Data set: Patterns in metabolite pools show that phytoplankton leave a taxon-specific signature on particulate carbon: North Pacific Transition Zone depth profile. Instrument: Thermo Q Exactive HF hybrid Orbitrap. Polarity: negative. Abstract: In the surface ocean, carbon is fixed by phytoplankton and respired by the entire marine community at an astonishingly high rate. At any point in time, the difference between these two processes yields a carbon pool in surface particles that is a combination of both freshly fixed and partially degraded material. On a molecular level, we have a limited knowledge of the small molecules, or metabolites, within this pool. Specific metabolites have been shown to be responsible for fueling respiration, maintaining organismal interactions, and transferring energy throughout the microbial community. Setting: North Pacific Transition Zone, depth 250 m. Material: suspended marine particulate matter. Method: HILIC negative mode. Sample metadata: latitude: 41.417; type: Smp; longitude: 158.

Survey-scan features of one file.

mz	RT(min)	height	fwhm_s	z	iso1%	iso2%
145.051	20.17	6.4e5	6	-	-	-
136.051	20.17	6.3e5	5	-	-	-
148.051	20.17	6.0e5	6	-	-	-
68.013	20.17	5.9e5	7	-	-	-
60.967	20.20	1.1e6	7	-	-	-
74.993	20.26	3.4e6	45	-	-	-
60.983	20.32	1.1e6	15	-	-	-
60.967	20.40	1.4e6	7	-	-	-
61.017	20.40	1.1e6	8	-	-	-
135.944	20.40	5.4e5	107	-	-	-
98.966	20.44	1.9e6	23	-	-	-
61.002	20.58	5.7e5	6	-	-	-
60.983	20.60	1.1e6	8	-	-	-
60.870	20.60	7.3e5	13	-	-	-
61.017	20.72	6.5e5	7	-	-	-
68.013	20.77	6.8e5	8	-	-	-
61.002	20.77	6.3e5	5	-	-	-
106.040	20.78	6.9e6	6	1	6	-
107.035	20.78	2.8e6	5	-	-	-
109.040	20.78	2.2e6	12	-	-	-
83.024	20.78	1.7e6	6	-	-	-
132.056	20.78	1.5e6	6	-	-	-
91.029	20.78	1.3e6	5	-	-	-
145.051	20.78	1.2e6	6	-	-	-
122.035	20.78	8.2e5	6	-	-	-
148.051	20.78	8.1e5	6	-	-	-
136.051	20.78	7.7e5	6	-	-	-
92.024	20.78	7.3e5	11	-	-	-
120.056	20.78	7.1e5	6	-	-	-
134.035	20.78	6.3e5	9	-	-	-
131.036	20.78	6.3e5	6	-	-	-
163.062	20.78	6.3e5	8	-	-	-
118.040	20.78	6.1e5	4	-	-	-
130.040	20.78	5.7e5	4	-	-	-
157.051	20.78	5.5e5	4	-	-	-
105.045	20.78	5.2e5	6	-	-	-
121.051	20.78	5.1e5	6	-	-	-
133.051	20.78	4.7e5	4	-	-	-
60.870	20.80	8.6e5	18	-	-	-
82.029	20.80	5.0e5	7	-	-	-
60.983	20.84	1.1e6	11	-	-	-
61.001	20.86	8.4e5	6	-	-	-
60.967	20.88	1.4e6	11	-	-	-
61.017	20.88	1.1e6	11	-	-	-
62.996	21.01	7.5e6	652	-	-	-
60.982	21.01	1.0e6	5	-	-	-
60.008	21.03	2.3e6	146	-	-	-
106.040	21.06	4.2e6	19	-	-	-
145.051	21.06	7.0e5	5	-	-	-
74.993	21.11	3.3e6	32	-	-	-
60.983	21.12	1.2e6	15	-	-	-
60.870	21.18	8.0e5	9	-	-	-
61.017	21.18	7.3e5	5	-	-	-
60.983	21.29	1.2e6	6	-	-	-
132.984	21.35	8.3e5	103	-	-	-
74.993	21.37	3.3e6	39	-	-	-
98.966	21.37	1.5e6	18	-	-	-
106.040	21.43	3.0e6	4	-	-	-
60.870	21.43	7.0e5	6	-	-	-
60.967	21.46	1.5e6	6	-	-	-
145.051	21.52	9.2e5	6	-	-	-
122.035	21.52	5.6e5	7	-	-	-
107.035	21.54	1.6e6	6	-	-	-
60.983	21.58	1.0e6	28	-	-	-
136.051	21.58	6.0e5	7	-	-	-
60.870	21.60	7.5e5	18	-	-	-
98.966	21.68	1.6e6	19	-	-	-
60.967	21.69	1.3e6	5	-	-	-
61.017	21.69	9.6e5	10	-	-	-
60.983	21.77	1.1e6	3	-	-	-
96.969	21.80	3.5e6	7	-	-	-
60.983	21.83	1.2e6	9	-	-	-
74.993	21.91	3.1e6	11	-	-	-
96.969	21.92	3.4e6	8	-	-	-
100.985	21.95	2.2e6	10	-	-	-
